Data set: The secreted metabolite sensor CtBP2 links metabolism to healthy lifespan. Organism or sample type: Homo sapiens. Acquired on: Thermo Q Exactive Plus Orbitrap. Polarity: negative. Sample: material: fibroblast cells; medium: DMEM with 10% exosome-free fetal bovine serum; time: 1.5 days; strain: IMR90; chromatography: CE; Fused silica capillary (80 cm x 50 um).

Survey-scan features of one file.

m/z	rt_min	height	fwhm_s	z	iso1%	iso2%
349.041	4.69	5.2e4	4	-	-	-
393.067	4.69	5.2e4	4	-	-	-
227.020	4.69	5.0e4	4	-	-	-
397.098	4.69	5.0e4	2	-	-	-
379.088	4.69	4.9e4	2	-	-	-
301.056	4.69	4.9e4	2	-	-	-
278.999	4.69	4.9e4	4	-	-	-
381.103	4.69	4.9e4	2	-	-	-
273.061	4.69	4.9e4	2	-	-	-
291.108	4.69	4.9e4	2	-	-	-
377.036	4.69	4.8e4	3	-	-	-
129.056	4.69	4.8e4	3	-	-	-
303.072	4.69	4.8e4	2	-	-	-
449.151	4.69	4.8e4	3	-	-	-
397.062	4.69	4.7e4	3	-	-	-
232.994	4.69	4.6e4	4	-	-	-
309.010	4.69	4.6e4	4	-	-	-
317.015	4.69	4.4e4	4	-	-	-
197.045	4.69	4.4e4	4	-	-	-
301.020	4.69	4.3e4	2	-	-	-
243.014	4.69	4.2e4	4	-	-	-
523.187	4.69	4.2e4	4	-	-	-
353.036	4.69	4.1e4	4	-	-	-
174.017	4.69	4.0e4	3	-	-	-
395.083	4.69	4.0e4	2	-	-	-
321.010	4.69	3.9e4	4	-	-	-
333.010	4.69	3.9e4	2	-	-	-
381.031	4.69	3.9e4	4	-	-	-
349.077	4.69	3.8e4	3	-	-	-
195.030	4.69	3.8e4	4	-	-	-
121.029	4.69	3.7e4	3	-	-	-
429.125	4.69	3.6e4	3	-	-	-
427.109	4.69	3.6e4	3	-	-	-
413.130	4.69	3.6e4	2	-	-	-
501.146	4.69	3.6e4	3	-	-	-
104.007	4.69	3.5e4	5	-	-	-
290.999	4.69	3.4e4	3	-	-	-
357.067	4.69	3.3e4	3	-	-	-
337.005	4.69	3.2e4	3	-	-	-
123.009	4.69	2.8e4	4	-	-	-
255.072	4.70	3.2e5	3	-	-	-
345.140	4.70	2.9e5	3	1	14	-
223.046	4.70	2.9e5	4	-	-	-
207.051	4.70	2.6e5	4	-	-	-
287.098	4.70	2.6e5	3	-	-	-
209.066	4.70	2.4e5	3	-	-	-
135.030	4.70	2.4e5	3	-	-	-
341.109	4.70	2.1e5	3	-	-	-
165.040	4.70	2.0e5	4	-	-	-
237.061	4.70	1.8e5	4	-	-	-
253.056	4.70	1.8e5	4	-	-	-
191.056	4.70	1.4e5	4	-	-	-
119.035	4.70	1.3e5	3	-	-	-
193.071	4.70	1.3e5	2	-	-	-
327.093	4.70	1.3e5	4	-	-	-
307.103	4.70	1.1e5	3	-	-	-
149.045	4.70	1.0e5	3	-	-	-
295.067	4.70	1.0e5	3	-	-	-
325.077	4.70	1.0e5	3	-	-	-
297.082	4.70	9.8e4	3	-	-	-
293.051	4.70	9.6e4	3	-	-	-
307.030	4.70	9.3e4	3	-	-	-
321.046	4.70	9.2e4	4	-	-	-
251.077	4.70	9.2e4	2	-	-	-
311.098	4.70	8.9e4	3	-	-	-
309.119	4.70	8.8e4	3	-	-	-
284.098	4.70	8.7e4	4	-	-	-
307.067	4.70	8.7e4	3	-	-	-
281.051	4.70	8.6e4	3	-	-	-
309.082	4.70	8.6e4	3	-	-	-
309.046	4.70	8.4e4	3	-	-	-
351.057	4.70	8.2e4	4	-	-	-
371.119	4.70	8.2e4	3	-	-	-
369.103	4.70	8.0e4	3	-	-	-
305.088	4.70	8.0e4	3	-	-	-
283.103	4.70	7.4e4	3	-	-	-
269.051	4.70	7.1e4	3	-	-	-
209.030	4.70	7.1e4	4	-	-	-
281.088	4.70	7.0e4	3	-	-	-
253.093	4.70	6.4e4	3	-	-	-
303.093	4.70	6.3e4	4	-	-	-
337.041	4.70	6.3e4	4	-	-	-
313.114	4.70	6.1e4	3	-	-	-
507.193	4.70	6.0e4	3	-	-	-
263.077	4.70	5.9e4	2	-	-	-
383.083	4.70	5.7e4	3	-	-	-
505.177	4.70	5.7e4	3	-	-	-
403.145	4.70	5.6e4	3	-	-	-
399.114	4.70	5.6e4	3	-	-	-
367.088	4.70	5.3e4	3	-	-	-
363.056	4.70	5.2e4	4	-	-	-
293.088	4.70	5.1e4	2	-	-	-
401.093	4.70	5.1e4	3	-	-	-
487.167	4.70	5.0e4	2	-	-	-
503.161	4.70	4.8e4	3	-	-	-
425.093	4.70	4.8e4	2	-	-	-
123.045	4.70	4.8e4	3	-	-	-
239.041	4.70	4.8e4	4	-	-	-
329.145	4.70	4.7e4	3	-	-	-
521.172	4.70	4.7e4	3	-	-	-
401.130	4.70	4.6e4	3	-	-	-
399.078	4.70	4.6e4	2	-	-	-
327.057	4.70	4.5e4	3	-	-	-
379.051	4.70	4.4e4	4	-	-	-
383.046	4.70	4.2e4	3	-	-	-
415.109	4.70	4.2e4	4	-	-	-
325.041	4.70	4.2e4	3	-	-	-
289.093	4.70	4.2e4	3	-	-	-
351.093	4.70	4.2e4	3	-	-	-
355.051	4.70	3.9e4	3	-	-	-
519.156	4.70	3.9e4	3	-	-	-
411.077	4.70	3.8e4	3	-	-	-
431.140	4.70	3.8e4	3	-	-	-
433.156	4.70	3.7e4	3	-	-	-
181.014	4.70	3.7e4	3	-	-	-
333.104	4.70	3.4e4	3	-	-	-
441.088	4.70	3.3e4	3	-	-	-
477.146	4.70	3.0e4	3	-	-	-
363.020	4.70	2.9e4	4	-	-	-
214.069	4.71	2.9e5	3	-	-	-
195.051	4.71	2.6e5	4	-	-	-
269.088	4.71	1.8e5	3	-	-	-
299.098	4.71	1.7e5	3	-	-	-
405.125	4.71	1.6e5	3	-	-	-
315.093	4.71	1.5e5	3	-	-	-
317.109	4.71	1.4e5	4	-	-	-
407.140	4.71	1.4e5	3	-	-	-
313.077	4.71	1.4e5	3	-	-	-
375.114	4.71	1.3e5	3	-	-	-
389.130	4.71	1.1e5	3	-	-	-
273.082	4.71	1.1e5	4	-	-	-
331.124	4.71	1.0e5	3	-	-	-
343.088	4.71	9.4e4	3	-	-	-
345.103	4.71	9.0e4	3	-	-	-
403.109	4.71	8.8e4	4	-	-	-
373.098	4.71	8.1e4	4	-	-	-
347.119	4.71	7.8e4	3	-	-	-
385.098	4.71	7.3e4	3	-	-	-
329.072	4.71	7.1e4	4	-	-	-
373.135	4.71	7.0e4	2	-	-	-
323.025	4.71	6.5e4	4	-	-	-
417.124	4.71	6.4e4	3	-	-	-
235.082	4.71	5.6e4	3	-	-	-
447.135	4.71	5.5e4	3	-	-	-
435.135	4.71	4.8e4	3	-	-	-
178.048	4.71	4.4e4	3	-	-	-
381.067	4.71	4.2e4	4	-	-	-
389.093	4.71	3.7e4	3	-	-	-
351.020	4.71	3.6e4	4	-	-	-
385.135	4.71	3.1e4	2	-	-	-
461.114	4.71	2.7e4	3	-	-	-
330.104	4.71	1.9e4	3	-	-	-
317.072	4.72	2.9e5	2	-	-	-
134.993	4.72	2.9e5	2	-	-	-
130.087	4.72	1.7e5	2	-	-	-
299.062	4.72	1.4e5	4	-	-	-
114.056	4.72	1.2e5	5	-	-	-
88.040	4.72	5.4e4	3	-	-	-
96.960	4.72	2.3e5	2	-	-	-
72.009	4.75	5.9e4	5	-	-	-
130.014	4.75	5.0e4	4	-	-	-
114.020	4.75	4.6e4	6	-	-	-
218.030	4.75	4.3e4	4	-	-	-
142.014	4.75	4.0e4	3	-	-	-
202.035	4.75	3.9e4	4	-	-	-
126.020	4.75	3.8e4	4	-	-	-
188.020	4.75	3.8e4	4	-	-	-
248.041	4.75	2.9e4	5	-	-	-
260.041	4.75	2.4e4	3	-	-	-
115.040	4.76	1.2e5	4	-	-	-
145.050	4.76	1.1e5	3	-	-	-
189.040	4.76	8.5e4	5	-	-	-
335.062	4.76	7.5e4	3	-	-	-
99.045	4.76	5.9e4	3	-	-	-
102.020	4.76	5.2e4	6	-	-	-
289.056	4.76	4.6e4	3	-	-	-
144.030	4.76	4.5e4	4	-	-	-
174.041	4.76	4.1e4	3	-	-	-
203.056	4.76	3.9e4	4	-	-	-
333.082	4.76	3.3e4	2	-	-	-
98.025	4.76	3.2e4	4	-	-	-
245.066	4.76	3.0e4	3	-	-	-
158.046	4.76	2.8e4	3	-	-	-
276.036	4.76	2.7e4	6	-	-	-
266.051	4.76	2.5e4	3	-	-	-
140.035	4.76	2.3e4	4	-	-	-
290.051	4.76	2.2e4	3	-	-	-
246.062	4.76	2.1e4	2	-	-	-
169.050	4.76	1.9e4	5	-	-	-
161.045	4.77	3.1e5	3	-	-	-
159.030	4.77	3.0e5	4	-	-	-
175.025	4.77	2.1e5	4	-	-	-
113.024	4.77	2.0e5	4	-	-	-
143.035	4.77	1.8e5	3	-	-	-
339.093	4.77	1.4e5	3	-	-	-
321.082	4.77	1.4e5	3	-	-	-
337.077	4.77	1.3e5	3	-	-	-
323.098	4.77	1.0e5	3	-	-	-
405.124	4.77	9.7e4	3	-	-	-
319.067	4.77	9.2e4	3	-	-	-
219.051	4.77	8.5e4	4	-	-	-
127.040	4.77	8.1e4	3	-	-	-
249.061	4.77	7.8e4	3	-	-	-
277.056	4.77	7.4e4	4	-	-	-
291.072	4.77	7.1e4	3	-	-	-
307.067	4.77	6.9e4	4	-	-	-
305.087	4.77	6.6e4	3	-	-	-
325.077	4.77	6.4e4	3	-	-	-
385.098	4.77	6.2e4	3	-	-	-
367.088	4.77	6.0e4	3	-	-	-
303.072	4.77	5.8e4	3	-	-	-
305.051	4.77	5.8e4	5	-	-	-
251.077	4.77	5.5e4	3	-	-	-
279.072	4.77	5.4e4	3	-	-	-
83.014	4.77	5.1e4	3	-	-	-
231.051	4.77	5.0e4	4	-	-	-
273.061	4.77	5.0e4	3	-	-	-
383.083	4.77	4.8e4	3	-	-	-
351.093	4.77	4.7e4	3	-	-	-
233.066	4.77	4.2e4	3	-	-	-
347.062	4.77	3.8e4	3	-	-	-
250.057	4.77	3.8e4	3	-	-	-
289.093	4.77	3.8e4	2	-	-	-
393.067	4.77	3.7e4	3	-	-	-
204.051	4.77	3.7e4	3	-	-	-
263.077	4.77	3.7e4	2	-	-	-
172.025	4.77	3.7e4	7	-	-	-
215.056	4.77	3.6e4	3	-	-	-
275.077	4.77	3.6e4	3	-	-	-
252.072	4.77	3.4e4	2	-	-	-
232.046	4.77	3.4e4	3	-	-	-
377.072	4.77	3.3e4	3	-	-	-
395.083	4.77	3.1e4	3	-	-	-
425.093	4.77	3.1e4	3	-	-	-
379.088	4.77	2.9e4	3	-	-	-
308.062	4.77	2.7e4	2	-	-	-
178.048	4.77	2.6e4	2	-	-	-
222.062	4.77	2.5e4	2	-	-	-
278.051	4.77	2.5e4	3	-	-	-
331.067	4.77	2.4e4	3	-	-	-
409.098	4.77	2.4e4	2	-	-	-
280.067	4.77	2.3e4	2	-	-	-
304.067	4.77	2.3e4	3	-	-	-
318.046	4.77	1.9e4	4	-	-	-
304.031	4.77	1.9e4	4	-	-	-
135.030	4.78	3.2e5	3	-	-	-
177.040	4.78	3.0e5	3	-	-	-
146.993	4.78	3.0e5	3	-	-	-
179.056	4.78	2.9e5	3	-	-	-
223.046	4.78	2.7e5	3	-	-	-
130.998	4.78	2.3e5	3	-	-	-
193.035	4.78	2.2e5	4	-	-	-
129.019	4.78	2.2e5	3	-	-	-
115.004	4.78	2.1e5	4	-	-	-
117.019	4.78	2.1e5	4	-	-	-
145.014	4.78	1.9e5	6	-	-	-
195.051	4.78	1.9e5	3	-	-	-
207.051	4.78	1.8e5	3	-	-	-
157.014	4.78	1.7e5	3	-	-	-
173.009	4.78	1.7e5	3	-	-	-
99.009	4.78	1.7e5	4	-	-	-
165.040	4.78	1.7e5	3	-	-	-
71.014	4.78	1.5e5	3	-	-	-
341.108	4.78	1.5e5	3	-	-	-
205.035	4.78	1.4e5	4	-	-	-
142.998	4.78	1.4e5	3	-	-	-
209.066	4.78	1.4e5	3	-	-	-
221.030	4.78	1.3e5	5	-	-	-
158.993	4.78	1.3e5	3	-	-	-
131.035	4.78	1.3e5	4	-	-	-
85.029	4.78	1.3e5	4	-	-	-
203.020	4.78	1.2e5	4	-	-	-
355.088	4.78	1.2e5	3	-	-	-
141.019	4.78	1.2e5	4	-	-	-
189.004	4.78	1.1e5	5	-	-	-
239.077	4.78	1.1e5	3	-	-	-
219.014	4.78	1.1e5	5	-	-	-
267.072	4.78	1.1e5	3	-	-	-
127.004	4.78	1.0e5	2	-	-	-
353.072	4.78	9.9e4	3	-	-	-
233.030	4.78	9.7e4	5	-	-	-
73.029	4.78	9.5e4	3	-	-	-
251.041	4.78	9.3e4	3	-	-	-
201.004	4.78	9.2e4	2	-	-	-
265.056	4.78	9.0e4	3	-	-	-
295.067	4.78	8.8e4	3	-	-	-
118.014	4.78	8.8e4	7	-	-	-
149.045	4.78	8.3e4	3	-	-	-
170.993	4.78	8.0e4	3	-	-	-
325.114	4.78	7.9e4	3	-	-	-
281.051	4.78	7.5e4	3	-	-	-
247.009	4.78	7.3e4	4	-	-	-
217.035	4.78	7.3e4	4	-	-	-
221.066	4.78	7.2e4	3	-	-	-
293.051	4.78	7.2e4	3	-	-	-
148.025	4.78	6.9e4	3	-	-	-
146.009	4.78	6.9e4	3	-	-	-
132.030	4.78	6.8e4	4	-	-	-
247.046	4.78	6.7e4	5	-	-	-
289.020	4.78	6.2e4	4	-	-	-
100.988	4.78	6.0e4	2	-	-	-
160.025	4.78	5.9e4	5	-	-	-
309.082	4.78	5.8e4	3	-	-	-
169.014	4.78	5.7e4	5	-	-	-
171.030	4.78	5.6e4	3	-	-	-
201.040	4.78	5.5e4	3	-	-	-
190.036	4.78	5.2e4	4	-	-	-
128.983	4.78	5.2e4	3	-	-	-
206.030	4.78	5.1e4	4	-	-	-
307.103	4.78	4.9e4	3	-	-	-
309.046	4.78	4.8e4	4	-	-	-
199.025	4.78	4.8e4	4	-	-	-
229.035	4.78	4.7e4	5	-	-	-
204.015	4.78	4.7e4	7	-	-	-
158.009	4.78	4.5e4	6	-	-	-
156.030	4.78	4.3e4	4	-	-	-
369.067	4.78	4.3e4	4	-	-	-
112.988	4.78	4.2e4	4	-	-	-
311.098	4.78	4.1e4	3	-	-	-
86.025	4.78	4.1e4	4	-	-	-
365.072	4.78	4.1e4	3	-	-	-
208.046	4.78	3.9e4	3	-	-	-
112.004	4.78	3.8e4	4	-	-	-
397.098	4.78	3.6e4	3	-	-	-
174.004	4.78	3.6e4	3	-	-	-
176.020	4.78	3.3e4	4	-	-	-
197.009	4.78	3.3e4	3	-	-	-
399.077	4.78	3.1e4	3	-	-	-
162.041	4.78	3.1e4	5	-	-	-
192.051	4.78	2.9e4	3	-	-	-
216.015	4.78	2.6e4	3	-	-	-
151.061	4.78	2.6e4	4	-	-	-
246.025	4.78	2.5e4	5	-	-	-
116.035	4.78	2.4e4	4	-	-	-
200.020	4.78	2.4e4	3	-	-	-
292.031	4.78	2.2e4	4	-	-	-
184.025	4.78	2.1e4	4	-	-	-
250.020	4.78	2.0e4	3	-	-	-
95.014	4.78	1.7e4	3	-	-	-
359.119	4.79	3.3e5	3	-	-	-
211.082	4.79	2.9e5	2	-	-	-
163.025	4.79	2.6e5	4	-	-	-
255.072	4.79	2.4e5	3	-	-	-
161.009	4.79	1.8e5	6	-	-	-
357.104	4.79	1.7e5	4	-	-	-
253.056	4.79	1.6e5	3	-	-	-
343.124	4.79	1.6e5	4	-	-	-
237.061	4.79	1.3e5	3	-	-	-
283.067	4.79	1.1e5	3	-	-	-
235.046	4.79	1.1e5	5	-	-	-
345.140	4.79	1.1e5	2	-	-	-
263.041	4.79	8.6e4	5	-	-	-
187.025	4.79	8.6e4	4	-	-	-
311.062	4.79	7.9e4	2	-	-	-
154.998	4.79	7.8e4	3	-	-	-
389.130	4.79	7.7e4	2	-	-	-
297.082	4.79	7.5e4	2	-	-	-
191.056	4.79	6.9e4	3	-	-	-
185.009	4.79	6.3e4	3	-	-	-
281.087	4.79	6.1e4	2	-	-	-
351.057	4.79	5.8e4	4	-	-	-
223.082	4.79	5.5e4	3	-	-	-
413.093	4.79	5.3e4	2	-	-	-
369.103	4.79	5.2e4	2	-	-	-
367.051	4.79	4.8e4	3	-	-	-
307.030	4.79	4.5e4	5	-	-	-
339.056	4.79	4.5e4	3	-	-	-
275.004	4.79	4.4e4	3	-	-	-
193.072	4.79	4.3e4	3	-	-	-
337.041	4.79	3.9e4	3	-	-	-
175.061	4.79	3.8e4	3	-	-	-
433.120	4.79	3.4e4	2	-	-	-
399.114	4.79	3.4e4	2	-	-	-
290.999	4.79	3.0e4	6	-	-	-
327.129	4.79	2.9e4	2	-	-	-
333.010	4.79	2.8e4	4	-	-	-
262.057	4.79	2.7e4	3	-	-	-
315.036	4.79	2.6e4	3	-	-	-
409.062	4.79	2.4e4	3	-	-	-
287.098	4.79	2.9e5	2	-	-	-
191.020	4.79	1.7e5	5	-	-	-
271.103	4.79	1.4e5	2	-	-	-
273.082	4.79	1.4e5	2	-	-	-
179.019	4.79	1.4e5	4	-	-	-
269.088	4.79	1.4e5	3	-	-	-
244.067	4.79	1.3e5	3	-	-	-
284.098	4.79	1.2e5	2	-	-	-
317.108	4.79	1.0e5	2	-	-	-
299.098	4.79	9.3e4	3	-	-	-
235.009	4.79	7.3e4	5	-	-	-
375.114	4.79	7.3e4	3	-	-	-
300.093	4.79	7.2e4	4	-	-	-
343.088	4.79	6.9e4	4	-	-	-
265.020	4.79	6.8e4	4	-	-	-
209.030	4.79	6.8e4	3	-	-	-
279.035	4.79	6.6e4	5	-	-	-
387.114	4.79	5.9e4	3	-	-	-
299.062	4.79	5.7e4	5	-	-	-
295.030	4.79	4.4e4	5	-	-	-
283.103	4.79	4.2e4	5	-	-	-
